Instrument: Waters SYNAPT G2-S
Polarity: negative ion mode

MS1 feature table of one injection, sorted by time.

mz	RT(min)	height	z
201.022	6.56	7.2e2	-
373.182	6.56	4.8e2	-
181.122	6.56	4.1e2	-
291.086	6.56	4.0e2	-
419.008	6.56	3.3e2	-
397.182	6.56	3.2e2	-
285.038	6.58	3.2e3	1
215.127	6.58	2.9e3	-
403.228	6.58	1.7e3	-
319.046	6.58	1.3e3	1
197.062	6.58	1.2e3	-
236.091	6.58	1.0e3	-
693.024	6.58	6.4e2	1
423.200	6.58	5.5e2	-
239.090	6.58	3.7e2	-
555.110	6.58	3.3e2	-
413.212	6.59	3.3e3	1
162.022	6.59	1.4e3	-
451.154	6.59	8.4e2	-
316.120	6.59	6.5e2	-
283.188	6.59	5.2e2	-
241.048	6.59	4.7e2	-
381.023	6.59	2.8e2	-
227.127	6.62	3.1e3	-
183.138	6.62	2.2e3	-
269.137	6.62	1.8e3	-
225.111	6.62	1.5e3	-
266.137	6.62	1.2e3	-
478.954	6.62	5.4e2	-
349.679	6.62	5.0e2	-
413.175	6.62	4.9e2	-
314.104	6.62	4.5e2	-
150.063	6.62	3.7e2	-
245.010	6.62	3.3e2	-
349.769	6.62	3.2e2	-
720.982	6.64	4.4e3	1
376.138	6.64	4.1e3	1
327.214	6.64	3.3e3	-
351.145	6.64	2.7e3	-
513.133	6.64	1.6e3	1
721.981	6.64	1.6e3	1
425.176	6.64	1.2e3	-
451.191	6.64	9.3e2	-
736.952	6.64	7.9e2	-
225.053	6.64	7.7e2	-
416.984	6.64	6.4e2	-
619.045	6.64	5.9e2	1
349.728	6.64	5.9e2	-
349.645	6.64	5.2e2	-
449.139	6.64	4.2e2	-
349.708	6.64	3.9e2	-
240.041	6.64	3.0e2	-
349.439	6.64	2.6e2	-
468.945	6.66	1.6e3	-
271.153	6.66	1.3e3	-
369.118	6.66	1.2e3	-
349.753	6.66	5.2e2	-
387.162	6.66	5.2e2	-
349.634	6.66	4.9e2	-
224.045	6.66	4.6e2	-
730.043	6.66	3.5e2	-
367.209	6.66	3.4e2	-
527.022	6.66	2.5e2	-
149.060	6.67	2.7e3	-
157.122	6.67	1.9e3	-
356.149	6.67	1.2e3	-
153.018	6.67	6.3e2	-
209.116	6.67	6.0e2	-
155.107	6.67	4.8e2	-
425.211	6.67	4.8e2	-
349.600	6.67	4.7e2	-
381.180	6.67	4.0e2	-
349.669	6.67	3.5e2	-
349.537	6.67	3.0e2	-
267.158	6.69	1.1e3	-
307.028	6.69	1.0e3	-
263.127	6.69	9.4e2	-
509.231	6.69	8.2e2	-
319.118	6.69	4.0e2	-
456.216	6.69	3.7e2	-
227.034	6.69	3.1e2	-
349.200	6.69	2.6e2	-
348.975	6.69	2.4e2	-
385.182	6.71	3.8e3	-
222.112	6.71	3.7e3	-
212.127	6.71	3.6e3	-
417.207	6.71	2.2e3	-
242.174	6.71	1.6e3	-
349.614	6.71	5.4e2	-
357.147	6.71	5.0e2	-
279.119	6.71	4.6e2	-
407.166	6.71	3.3e2	-
305.157	6.72	2.2e3	-
265.142	6.72	2.0e3	-
429.206	6.72	1.4e3	1
464.176	6.72	9.8e2	-
346.165	6.72	6.9e2	-
443.222	6.72	2.8e2	-
257.173	6.74	7.8e2	-
248.127	6.74	7.3e2	-
